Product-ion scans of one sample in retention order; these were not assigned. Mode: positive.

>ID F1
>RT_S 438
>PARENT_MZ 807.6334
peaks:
184.0734  29
504.3448  11
579.5323  18
624.5630  151
720.5458  12
748.5551  257
788.6058  36
807.6277  999

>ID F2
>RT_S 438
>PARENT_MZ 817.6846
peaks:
184.0737  378
465.3441  42
759.6248  999

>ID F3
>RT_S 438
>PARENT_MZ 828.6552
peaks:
184.0739  181
769.4862  45
770.5975  999

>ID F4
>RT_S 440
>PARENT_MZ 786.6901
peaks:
125.0006  47
184.0741  999
185.0766  282
768.6381  100
784.1230  83

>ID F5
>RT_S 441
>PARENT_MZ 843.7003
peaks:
184.0734  209
785.6472  999
843.6963  146

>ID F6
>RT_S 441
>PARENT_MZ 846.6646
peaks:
184.0738  130
788.6078  999

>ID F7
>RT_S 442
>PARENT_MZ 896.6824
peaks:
184.0735  103
838.6245  999

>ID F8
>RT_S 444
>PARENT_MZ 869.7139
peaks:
184.0734  177
811.5815  33
811.6627  999
869.7138  106

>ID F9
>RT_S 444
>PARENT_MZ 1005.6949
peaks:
184.0732  139
811.5861  71
811.6624  999
1005.6901  242

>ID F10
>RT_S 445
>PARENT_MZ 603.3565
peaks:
83.0633  318
364.1198  999
571.2966  834

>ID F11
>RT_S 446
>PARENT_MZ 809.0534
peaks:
146.9819  55
184.0743  999
185.0719  56
484.8197  91
504.3770  69
603.5184  34
605.5310  42
613.5491  136
624.5540  111
624.5732  131
625.5169  151
625.5634  552
625.5969  55
626.5033  64
626.5431  60
627.5357  116
667.5437  71
736.5607  37
748.5410  145
749.4933  64
749.5579  478
750.4741  47
750.5233  122
750.5756  155
751.5435  141
774.5991  38
788.5989  135
789.6240  67

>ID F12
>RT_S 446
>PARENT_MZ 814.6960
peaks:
125.0003  58
184.0736  999
185.0758  63
186.0774  37
524.3701  34
673.5659  42
812.0122  174

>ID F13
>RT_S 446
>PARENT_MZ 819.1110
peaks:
184.0722  541
185.0701  57
186.0726  60
369.3522  76
415.2731  35
504.3047  46
506.3542  92
524.3740  39
584.5999  33
605.5405  76
633.5797  34
635.6310  34
676.9588  67
678.5350  44
759.4715  38
759.5083  110
759.5475  106
760.5121  38
760.5823  999
761.5882  504
761.6303  144
775.5264  48
785.5690  38
790.5690  38
800.6684  72
814.5923  116
814.6264  510
819.1097  763

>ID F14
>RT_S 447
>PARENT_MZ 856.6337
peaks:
184.0732  144
796.6237  7
797.6237  9
798.6251  198
853.8980  7
856.6353  999

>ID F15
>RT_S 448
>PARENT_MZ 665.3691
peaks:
159.0813  85
177.0897  124
215.1440  185
241.0620  80
259.0732  83
264.2665  111
264.2801  58
271.2031  85
305.0302  101
361.0995  73
417.1640  79
485.2837  99
511.1923  357
518.5261  154
530.5040  59
548.5296  394
548.5507  67
548.5695  60
553.3356  61
565.4885  46
566.5514  188
567.2532  868
567.2874  202
567.3291  46
605.2943  47
623.3197  999
648.5529  147
663.3981  83

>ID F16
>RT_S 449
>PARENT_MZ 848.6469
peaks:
184.0738  174
789.6120  22
790.6183  176
845.9325  9
848.6457  999

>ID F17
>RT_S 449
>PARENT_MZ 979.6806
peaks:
184.0734  151
784.5839  38
785.5746  118
785.6498  999
919.6057  61
919.6442  39

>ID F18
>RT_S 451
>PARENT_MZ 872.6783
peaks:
184.0738  105
814.6259  999
872.6682  249

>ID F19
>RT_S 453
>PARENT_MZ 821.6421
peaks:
184.0731  15
638.5792  130
762.5723  241
763.5959  72
821.6436  999

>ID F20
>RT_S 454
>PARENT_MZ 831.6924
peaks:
184.0739  273
773.6487  468
831.6838  999

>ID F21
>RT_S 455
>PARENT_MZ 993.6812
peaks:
184.0736  122
799.6605  999
993.6858  247

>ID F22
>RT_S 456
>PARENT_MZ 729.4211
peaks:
59.0623  79
59.0703  49
179.0020  44
184.0729  150
195.0081  50
247.2580  45
285.1749  71
303.1827  101
337.2719  449
338.2819  337
340.3208  30
391.2846  40
392.3052  57
393.2906  118
425.8925  76
427.2499  999
470.3583  35
588.5266  134
588.5518  208
667.2141  32
694.5531  86
694.5775  57
711.5774  55
712.5245  57
727.2260  44
729.4169  491

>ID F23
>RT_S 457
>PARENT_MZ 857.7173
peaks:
184.0735  180
799.6617  999
857.7099  207

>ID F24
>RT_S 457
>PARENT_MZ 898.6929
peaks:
184.0725  112
799.6626  44
840.6392  999

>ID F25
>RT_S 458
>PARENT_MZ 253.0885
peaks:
59.0635  431
116.9687  693
134.9784  62
195.0359  999
253.0881  107

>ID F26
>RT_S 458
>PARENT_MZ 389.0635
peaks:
116.9685  294
134.9785  37
195.0366  999
371.0526  230
389.0654  77

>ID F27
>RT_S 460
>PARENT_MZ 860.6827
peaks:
184.0735  114
666.4734  133
666.5146  68
801.5480  40
802.6261  999

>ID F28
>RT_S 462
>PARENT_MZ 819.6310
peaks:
184.0731  231
185.0749  34
586.5795  33
604.6013  51
612.5988  52
622.6083  36
630.6203  54
636.6259  71
640.6237  90
760.6013  199
761.5792  999
790.1075  101
802.6632  80

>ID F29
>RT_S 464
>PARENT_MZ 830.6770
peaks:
184.0717  319
385.2742  164
446.3387  108
508.2722  35
650.6238  37
667.6368  57
668.6419  114
689.5818  72
736.5964  30
772.6095  999
813.6823  72
825.6717  42

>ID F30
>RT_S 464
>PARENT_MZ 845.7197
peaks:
184.0730  212
787.6603  999
845.7141  131

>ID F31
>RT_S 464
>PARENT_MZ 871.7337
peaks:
184.0731  191
813.6754  999
871.7308  132

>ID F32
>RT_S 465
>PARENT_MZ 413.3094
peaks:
118.9189  26
146.8729  81
148.8895  144
162.9478  130
222.0243  71
232.9838  573
250.9857  41
251.0014  82
264.2715  123
293.0039  791
311.0182  199
319.1984  31
353.0163  77
353.0681  24
353.0830  24
404.3087  312
404.8330  26
413.3138  999

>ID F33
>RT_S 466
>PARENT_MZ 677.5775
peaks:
59.0634  474
579.4901  17
579.5312  194
579.5675  67
677.5740  999

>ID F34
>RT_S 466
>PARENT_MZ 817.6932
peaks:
184.0729  198
185.0766  64
186.0776  54
187.0806  10
626.5710  7
750.5670  10
750.6039  7
758.5759  7
759.5701  135
782.6431  14
799.6724  11
800.6757  6
809.6243  7
813.6853  14
817.6872  999

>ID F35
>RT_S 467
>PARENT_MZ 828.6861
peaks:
184.0726  529
185.0760  35
186.0667  43
264.2689  78
265.2713  64
282.2750  69
300.2901  42
318.3008  50
617.6160  50
629.6001  56
630.6149  296
631.6108  50
632.6216  59
646.6154  94
647.6157  107
648.6100  312
648.6326  377
666.6371  916
768.5103  226
769.4813  53
769.5392  56
769.5698  40
770.6124  213
810.6733  999
819.6736  74
822.6401  39
825.9203  71
825.9796  65

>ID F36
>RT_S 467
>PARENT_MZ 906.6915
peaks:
184.0731  102
848.6509  999
906.6920  175

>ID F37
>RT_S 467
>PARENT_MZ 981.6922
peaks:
184.0731  145
787.6651  999
981.6926  191

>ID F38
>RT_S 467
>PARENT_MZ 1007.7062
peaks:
184.0733  127
813.6808  999
1007.7096  197

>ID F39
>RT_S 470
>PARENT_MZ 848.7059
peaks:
184.0733  469
790.6285  999

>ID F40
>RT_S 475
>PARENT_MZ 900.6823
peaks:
184.0736  126
813.6800  8
841.5951  8
842.6580  180
897.7817  7
900.6785  999

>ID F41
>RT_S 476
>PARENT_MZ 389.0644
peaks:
116.9685  273
134.9786  33
195.0365  999
371.0527  207
389.0654  57

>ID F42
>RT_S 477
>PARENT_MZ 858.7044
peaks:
184.0726  111
717.6107  55
800.6461  999

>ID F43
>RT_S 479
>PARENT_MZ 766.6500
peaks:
184.0732  30
195.0366  20
196.0419  16
197.0445  6
236.2435  10
247.2262  6
252.2676  21
264.2693  151
282.2820  15
313.2737  5
337.1254  16
339.2909  9
538.4815  6
574.6082  6
577.5258  7
581.5374  28
586.5718  24
586.5966  56
588.6001  15
604.6063  36
705.4361  7
707.5105  7
764.2361  6
766.6479  999

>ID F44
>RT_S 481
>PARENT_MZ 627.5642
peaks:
59.0633  399
239.2384  16
313.2728  145
327.2603  15
339.2886  151
410.3405  16
577.5118  177
609.5974  20
627.5585  999

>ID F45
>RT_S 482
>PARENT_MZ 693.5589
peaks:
295.1948  43
321.2097  158
339.2177  14
377.2325  45
576.5585  15
576.5753  16
633.4709  270
691.3707  9
693.5565  999

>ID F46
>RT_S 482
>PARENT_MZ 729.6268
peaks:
59.0616  35
184.0711  51
295.1891  26
321.1985  47
337.2704  41
341.2487  28
377.2408  11
392.2881  30
393.2875  11
413.3406  15
469.3587  16
470.3674  73
552.5105  9
552.5304  35
608.4759  9
609.4737  65
633.4727  28
664.4160  77
669.4593  68
669.4706  44
669.4844  58
670.4839  39
693.4820  59
693.5187  69
694.6099  10
712.5015  90
712.5448  30
729.6206  999

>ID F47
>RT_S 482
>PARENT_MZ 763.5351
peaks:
116.9684  61
184.0730  251
185.0762  54
195.0354  999
617.5032  35

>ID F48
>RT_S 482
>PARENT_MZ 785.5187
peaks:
184.0731  999
185.0774  55
217.0188  324
236.2366  47
265.2738  50
484.3693  33
512.4017  39
580.5310  45
587.5839  47
591.4941  566
605.6113  295
623.6185  39
626.6189  43
644.6214  189
750.6131  42
750.6429  45
767.6481  709

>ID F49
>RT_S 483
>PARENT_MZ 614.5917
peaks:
313.2718  183
314.2765  322
315.2793  205
339.2878  161
340.2923  351
341.2947  251
578.5154  39
579.5215  999
597.5315  108

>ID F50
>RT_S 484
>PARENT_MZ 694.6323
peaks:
100.1128  361
321.2100  37
579.5291  999
634.4787  89
694.6271  795

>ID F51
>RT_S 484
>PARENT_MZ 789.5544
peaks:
116.9677  46
184.0731  252
185.0751  35
195.0351  999

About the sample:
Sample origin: Homo sapiens
Study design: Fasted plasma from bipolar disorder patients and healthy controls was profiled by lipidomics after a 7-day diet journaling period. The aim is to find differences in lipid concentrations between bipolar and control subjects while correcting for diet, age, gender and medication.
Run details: material: fasted plasma; method: positive mode QTOF; clinical group: bipolar disorder (type I)
Data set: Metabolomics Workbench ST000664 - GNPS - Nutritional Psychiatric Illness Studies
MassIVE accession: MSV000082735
